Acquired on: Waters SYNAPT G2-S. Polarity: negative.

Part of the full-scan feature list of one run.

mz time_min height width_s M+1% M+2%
725.461 9.87 2.0e2 12 - -
846.513 9.92 5.7e2 12 - -
498.282 9.92 2.0e2 26 - -
726.337 9.92 2.0e2 67 - -
243.970 9.92 1.9e2 26 - -
499.280 9.92 1.9e2 32 - -
263.167 9.92 1.9e2 26 - -
453.378 9.92 1.8e2 23 - -
381.363 9.97 3.3e2 61 - -
377.151 9.97 2.9e2 69 - -
251.097 9.97 2.7e2 52 - -
432.180 9.97 2.6e2 98 - -
738.425 9.97 2.6e2 21 - -
742.447 9.97 2.5e2 21 - -
173.126 9.97 2.5e2 35 - -
167.115 9.97 2.2e2 35 - -
262.076 9.97 2.2e2 20 - -
822.541 10.02 4.7e2 12 - -
250.147 10.02 3.4e2 148 - -
337.230 10.02 2.0e2 87 - -
1032.493 10.02 2.0e2 26 - -
195.033 10.02 1.9e2 20 - -
367.170 10.02 1.8e2 21 - -
466.288 10.07 3.3e2 197 - -
323.149 10.07 2.8e2 40 - -
323.119 10.07 2.2e2 47 - -
341.263 10.07 2.1e2 26 - -
398.219 10.07 2.1e2 29 - -
395.232 10.07 2.0e2 23 - -
492.323 10.07 2.0e2 32 - -
350.118 10.07 1.9e2 64 - -
281.106 10.07 1.8e2 35 - -
845.546 10.12 2.8e2 17 - -
554.231 10.12 2.6e2 168 - -
394.163 10.12 2.1e2 58 - -
114.946 10.20 3.3e2 69 - -
385.183 10.20 3.2e2 84 - -
136.873 10.20 3.0e2 55 - -
142.990 10.20 2.8e2 238 - -
738.429 10.20 2.6e2 23 - -
197.998 10.20 2.6e2 116 - -
281.140 10.20 2.2e2 26 - -
297.167 10.20 2.1e2 40 - -
641.387 10.20 2.1e2 29 - -
213.118 10.20 2.0e2 17 - -
529.399 10.20 1.7e2 26 - -
788.919 10.25 3.4e2 23 - -
159.903 10.25 2.3e2 26 - -
306.916 10.25 2.2e2 23 - -
777.505 10.25 2.1e2 26 - -
790.479 10.25 2.0e2 20 - -
255.125 10.25 1.9e2 29 - -
410.150 10.25 1.9e2 37 - -
180.997 10.30 3.6e2 270 - -
245.986 10.30 3.1e2 183 - -
310.925 10.30 2.5e2 99 - -
505.334 10.30 2.2e2 17 - -
214.057 10.30 1.7e2 29 - -
282.097 10.30 1.6e2 26 - -
161.012 10.30 1.6e2 23 - -
161.022 10.35 4.5e2 78 - -
239.071 10.35 2.9e2 75 - -
585.330 10.35 2.5e2 145 - -
345.129 10.35 2.4e2 41 - -
160.902 10.35 2.2e2 43 - -
212.984 10.35 2.0e2 32 - -
481.404 10.40 3.5e2 110 - -
473.288 10.40 2.5e2 72 - -
379.204 10.40 2.3e2 32 - -
348.946 10.40 1.4e2 26 - -
533.358 10.45 2.4e2 32 - -
251.098 10.45 2.2e2 21 - -
69.007 10.45 2.1e2 35 - -
171.991 10.45 2.0e2 29 - -
143.998 10.45 1.6e2 38 - -
249.809 10.51 4.2e2 137 - -
673.435 10.51 3.4e2 191 - -
313.172 10.51 3.0e2 26 - -
411.371 10.51 2.8e2 24 - -
135.056 10.51 2.4e2 49 - -
286.143 10.51 2.3e2 43 - -
409.298 10.51 2.0e2 55 - -
378.906 10.51 1.9e2 43 - -
223.105 10.51 1.8e2 35 - -
378.149 10.51 1.7e2 35 - -
341.153 10.51 1.4e2 23 - -
185.089 10.56 2.6e2 64 - -
118.977 10.56 2.4e2 49 - -
697.436 10.56 2.2e2 21 - -
380.149 10.56 2.2e2 52 - -
299.147 10.56 2.2e2 32 - -
840.420 10.56 2.0e2 52 - -
569.305 10.56 1.9e2 20 - -
730.487 10.61 4.0e2 20 - -
259.037 10.61 4.0e2 197 - -
93.057 10.61 3.4e2 81 - -
166.040 10.61 2.8e2 29 - -
295.153 10.61 2.3e2 55 - -
134.058 10.61 2.3e2 41 - -
235.069 10.61 1.9e2 29 - -
369.166 10.61 1.8e2 61 - -
950.595 10.68 5.1e2 136 - -
152.044 10.68 3.1e2 23 - -
129.986 10.68 2.9e2 136 - -
263.166 10.68 2.8e2 110 - -
263.132 10.68 2.4e2 41 - -
485.325 10.68 2.1e2 52 - -
433.175 10.68 2.1e2 52 - -
298.151 10.74 2.6e2 29 - -
223.138 10.74 2.3e2 35 - -
361.153 10.74 2.3e2 24 - -
766.474 10.74 2.2e2 18 - -
182.016 10.74 2.1e2 32 - -
260.109 10.74 2.0e2 20 - -
481.276 10.74 1.7e2 61 - -
365.226 10.79 2.9e2 248 - -
397.320 10.79 2.4e2 165 - -
293.210 10.79 2.2e2 67 - -
295.118 10.79 1.9e2 43 - -
897.559 10.84 3.1e2 15 - -
363.209 10.84 2.7e2 26 - -
239.096 10.84 2.2e2 38 - -
479.351 10.84 2.0e2 55 - -
363.101 10.84 2.0e2 18 - -
323.147 10.84 1.6e2 32 - -
788.909 10.94 3.3e2 32 - -
323.184 10.94 3.0e2 283 - -
295.181 10.94 2.4e2 52 - -
367.206 10.94 2.4e2 101 - -
369.162 10.94 2.3e2 47 - -
1018.573 10.94 2.3e2 21 - -
167.115 10.94 2.2e2 63 - -
220.151 10.94 2.2e2 81 - -
162.028 10.94 2.2e2 46 - -
287.185 10.94 2.1e2 52 - -
244.988 10.94 2.0e2 87 - -
256.866 10.94 1.7e2 23 - -
153.982 10.99 3.2e2 32 - -
298.154 10.99 2.6e2 73 - -
327.248 10.99 2.2e2 24 - -
269.176 10.99 2.1e2 17 - -
405.252 10.99 2.1e2 23 - -
223.034 10.99 2.0e2 15 - -
353.131 11.04 3.7e2 21 - -
327.122 11.04 3.0e2 264 - -
202.036 11.04 2.9e2 142 - -
485.257 11.04 2.9e2 38 - -
668.474 11.04 2.8e2 105 - -
401.110 11.04 2.4e2 24 - -
655.377 11.04 2.4e2 75 - -
471.309 11.04 2.2e2 23 - -
570.308 11.09 2.2e2 17 - -
726.333 11.09 2.0e2 26 - -
169.095 11.09 1.6e2 26 - -
210.045 11.09 1.6e2 20 - -
598.470 11.09 1.4e2 38 - -
126.915 11.17 4.8e2 394 - -
491.319 11.17 3.8e2 104 - -
189.940 11.17 2.7e2 219 - -
124.051 11.17 2.7e2 105 - -
485.324 11.17 2.6e2 23 - -
620.976 11.17 2.3e2 20 - -
323.159 11.17 2.2e2 75 - -
291.077 11.17 2.1e2 43 - -
627.373 11.17 1.6e2 20 - -
187.947 11.22 4.5e2 92 - -
641.586 11.22 4.0e2 75 - -
1017.574 11.22 2.6e2 70 - -
383.135 11.22 2.2e2 52 - -
387.274 11.22 2.0e2 35 - -
143.998 11.22 2.0e2 32 - -
183.109 11.22 2.0e2 44 - -
381.219 11.27 4.2e2 49 - -
242.085 11.27 4.2e2 101 - -
310.145 11.27 2.8e2 142 - -
313.101 11.27 2.6e2 174 - -
208.031 11.27 2.5e2 55 - -
240.029 11.27 2.4e2 78 - -
413.220 11.27 2.3e2 107 - -
773.432 11.27 2.1e2 90 - -
152.045 11.27 2.1e2 35 - -
243.971 11.27 2.0e2 38 - -
377.149 11.27 1.9e2 26 - -
300.123 11.27 1.7e2 29 - -
822.515 11.32 5.3e2 15 63 -
716.426 11.32 3.6e2 72 - -
612.357 11.32 2.9e2 148 - -
295.173 11.32 2.9e2 44 - -
225.153 11.32 2.5e2 20 - -
181.059 11.32 2.4e2 78 - -
738.430 11.32 2.3e2 82 - -
686.382 11.32 2.3e2 116 - -
251.167 11.32 2.0e2 37 - -
514.295 11.32 2.0e2 29 - -
429.137 11.32 2.0e2 49 - -
209.052 11.32 1.9e2 44 - -
187.141 11.32 1.7e2 40 - -
455.233 11.32 1.7e2 18 - -
292.983 11.32 1.6e2 18 - -
756.499 11.37 5.7e2 12 - -
226.805 11.37 2.7e2 261 - -
159.903 11.37 2.5e2 125 - -
211.067 11.37 2.3e2 23 - -
269.138 11.37 2.2e2 38 - -
243.199 11.37 2.2e2 87 - -
267.197 11.37 2.2e2 78 - -
725.460 11.37 2.1e2 20 - -
1031.492 11.42 3.3e2 113 - -
792.436 11.42 3.0e2 47 - -
410.151 11.42 2.4e2 38 - -
379.205 11.42 2.3e2 40 - -
298.128 11.42 2.1e2 32 - -
134.057 11.42 2.0e2 15 - -
415.303 11.42 2.0e2 29 - -
579.207 11.42 1.8e2 23 - -
840.418 11.42 1.8e2 58 - -
237.081 11.47 3.8e2 79 - -
275.090 11.47 3.6e2 131 - -
336.223 11.47 3.1e2 134 - -
967.594 11.47 2.3e2 26 - -
214.056 11.47 2.1e2 32 - -
156.903 11.47 2.0e2 20 - -
212.984 11.47 2.0e2 15 - -
415.217 11.47 1.6e2 15 - -
212.916 11.52 3.6e2 200 - -
385.182 11.52 3.1e2 26 - -
171.111 11.52 2.8e2 128 - -
267.125 11.52 2.6e2 95 - -
286.145 11.52 2.5e2 26 - -
666.015 11.52 2.4e2 165 - -
237.116 11.52 2.3e2 17 - -
298.243 11.52 2.0e2 32 - -
365.144 11.52 1.8e2 29 - -
432.177 11.52 1.7e2 46 - -
313.171 11.57 2.9e2 41 - -
408.177 11.57 2.8e2 174 - -
201.119 11.57 2.6e2 128 - -
238.935 11.57 2.5e2 99 - -
290.140 11.57 2.5e2 38 - -
171.991 11.57 2.1e2 58 - -
640.411 11.57 2.1e2 53 - -
215.169 11.57 2.1e2 32 - -
333.200 11.57 2.0e2 17 - -
573.404 11.65 3.1e2 84 - -
145.940 11.65 2.8e2 251 - -
209.087 11.65 2.5e2 49 - -
287.221 11.65 2.2e2 55 - -
277.180 11.65 2.2e2 38 - -
197.161 11.65 2.1e2 58 - -
379.168 11.65 2.0e2 26 - -
349.234 11.65 1.9e2 32 - -
401.113 11.65 1.9e2 17 - -
224.807 11.70 3.4e2 270 - -
257.046 11.70 3.1e2 35 - -
211.139 11.70 2.2e2 70 - -
185.018 11.70 2.1e2 24 - -
350.118 11.70 2.1e2 35 - -
117.938 11.70 2.1e2 43 - -
136.902 11.70 2.0e2 20 - -
223.138 11.70 1.8e2 26 - -
352.912 11.70 1.5e2 38 - -
798.543 11.75 5.5e2 20 - -
113.937 11.75 3.8e2 261 - -
215.135 11.75 2.3e2 29 - -
731.393 11.75 2.1e2 63 - -
143.997 11.75 2.0e2 37 - -
641.387 11.75 2.0e2 38 - -
237.113 11.75 2.0e2 34 - -
251.017 11.75 1.8e2 23 - -
726.338 11.75 1.6e2 40 - -
473.290 11.80 2.6e2 41 - -
187.985 11.80 2.3e2 26 - -
345.186 11.80 2.3e2 26 - -
253.085 11.80 2.2e2 44 - -
131.003 11.80 2.1e2 46 - -
381.185 11.80 2.0e2 12 - -
323.150 11.80 2.0e2 35 - -
805.562 11.80 2.0e2 32 - -
269.249 11.80 1.9e2 41 - -
118.977 11.80 1.9e2 46 - -
209.161 11.80 1.9e2 23 - -
251.021 11.80 1.8e2 32 - -
884.572 11.85 3.0e2 32 - -
162.902 11.85 3.0e2 194 - -
196.068 11.85 2.4e2 154 - -
323.218 11.85 2.3e2 70 - -
295.154 11.85 2.3e2 32 - -
102.969 11.85 2.0e2 35 - -
134.057 11.85 2.0e2 70 - -
278.141 11.85 1.8e2 40 - -
1064.569 11.90 4.6e2 40 - -
395.378 11.90 3.0e2 78 - -
682.489 11.90 2.7e2 87 - -
342.198 11.90 2.4e2 52 - -
699.450 11.90 2.0e2 41 - -
249.120 11.90 1.6e2 40 - -
510.286 11.90 1.6e2 47 - -
695.499 11.95 3.2e2 63 - -
309.203 11.95 2.7e2 113 - -
308.150 11.95 2.6e2 70 - -
169.094 11.95 1.6e2 26 - -
305.175 11.95 1.6e2 32 - -
135.981 12.00 4.9e2 53 - -
337.177 12.00 3.1e2 250 - -
131.024 12.00 2.8e2 67 - -
383.342 12.00 2.5e2 151 - -
193.059 12.00 2.2e2 35 - -
383.131 12.00 1.8e2 24 - -
826.578 12.05 4.4e2 14 - -
752.507 12.05 4.4e2 17 - -
156.904 12.05 2.5e2 26 - -
201.044 12.05 2.4e2 75 - -
258.050 12.05 2.2e2 49 - -
398.216 12.05 1.8e2 26 - -
341.136 12.13 3.2e2 209 - -
225.154 12.13 2.6e2 38 - -
294.134 12.13 2.4e2 87 - -
187.141 12.13 2.2e2 23 - -
469.138 12.13 2.0e2 29 - -
196.992 12.13 2.0e2 52 - -
293.210 12.13 1.9e2 40 - -
269.176 12.13 1.9e2 43 - -
188.043 12.13 1.8e2 23 - -
327.213 12.13 1.7e2 26 - -
812.483 12.18 4.2e2 17 - -
281.140 12.18 2.7e2 99 - -
585.333 12.18 2.6e2 26 - -
166.042 12.18 2.3e2 75 - -
277.181 12.18 2.1e2 26 - -
474.265 12.18 2.1e2 116 - -
223.033 12.18 2.0e2 35 - -
614.357 12.18 2.0e2 20 - -
369.165 12.23 2.7e2 78 - -
323.163 12.23 2.7e2 47 - -
471.313 12.23 2.0e2 69 - -
283.154 12.23 1.8e2 18 - -
378.148 12.23 1.7e2 20 - -
443.285 12.23 1.5e2 41 - -
249.810 12.28 3.2e2 128 - -
153.983 12.28 2.8e2 64 - -
641.337 12.28 2.2e2 61 - -
243.183 12.28 2.1e2 26 - -
197.161 12.28 2.0e2 61 - -
439.365 12.28 1.4e2 26 - -
382.168 12.33 4.4e2 183 - -
202.000 12.33 3.4e2 267 - -
673.439 12.33 2.6e2 69 - -
124.051 12.33 2.4e2 41 - -
160.901 12.33 2.4e2 104 - -
199.104 12.33 2.0e2 90 - -
569.305 12.33 2.0e2 32 - -
725.458 12.33 2.0e2 23 - -
299.150 12.33 1.9e2 61 - -
191.955 12.33 1.6e2 29 - -
627.097 12.33 1.5e2 21 - -
245.986 12.38 3.5e2 90 - -
601.491 12.38 3.2e2 61 - -
185.090 12.38 3.0e2 122 - -
479.353 12.38 2.9e2 40 - -
367.206 12.38 2.5e2 43 - -
275.166 12.38 2.3e2 64 - -
251.018 12.38 2.1e2 41 - -
835.423 12.38 1.9e2 20 - -
135.055 12.38 1.8e2 35 - -
941.570 12.43 5.5e2 26 - -
354.140 12.43 2.9e2 238 - -
401.113 12.43 2.0e2 29 - -
345.131 12.43 2.0e2 55 - -
281.104 12.43 2.0e2 58 - -
258.056 12.43 1.8e2 17 - -
287.066 12.49 3.6e2 353 - -
820.526 12.49 3.3e2 14 - -
93.057 12.49 2.8e2 110 - -
967.592 12.49 2.6e2 29 - -
611.528 12.49 2.5e2 32 - -
240.030 12.49 2.3e2 26 - -
1017.574 12.49 2.1e2 75 - -
199.033 12.49 1.8e2 20 - -
247.812 12.54 5.6e2 90 - -
187.943 12.54 4.3e2 113 - -
473.289 12.54 3.3e2 52 - -
181.059 12.54 2.6e2 69 - -
485.326 12.54 2.3e2 37 - -
505.329 12.54 2.0e2 49 - -
253.077 12.54 2.0e2 35 - -
1032.495 12.54 1.7e2 66 - -
457.298 12.61 4.1e2 43 - -
600.492 12.61 2.4e2 35 - -
626.509 12.61 2.1e2 72 - -
298.129 12.61 2.1e2 32 - -
291.078 12.61 2.0e2 67 - -
176.969 12.61 1.9e2 32 - -
337.167 12.61 1.8e2 35 - -
152.046 12.61 1.7e2 14 - -
962.569 12.66 4.4e2 102 - -
290.140 12.66 2.6e2 67 - -
260.110 12.66 2.3e2 49 - -
103.988 12.72 3.6e2 273 - -
181.059 12.72 2.6e2 69 - -
267.235 12.72 2.4e2 24 - -
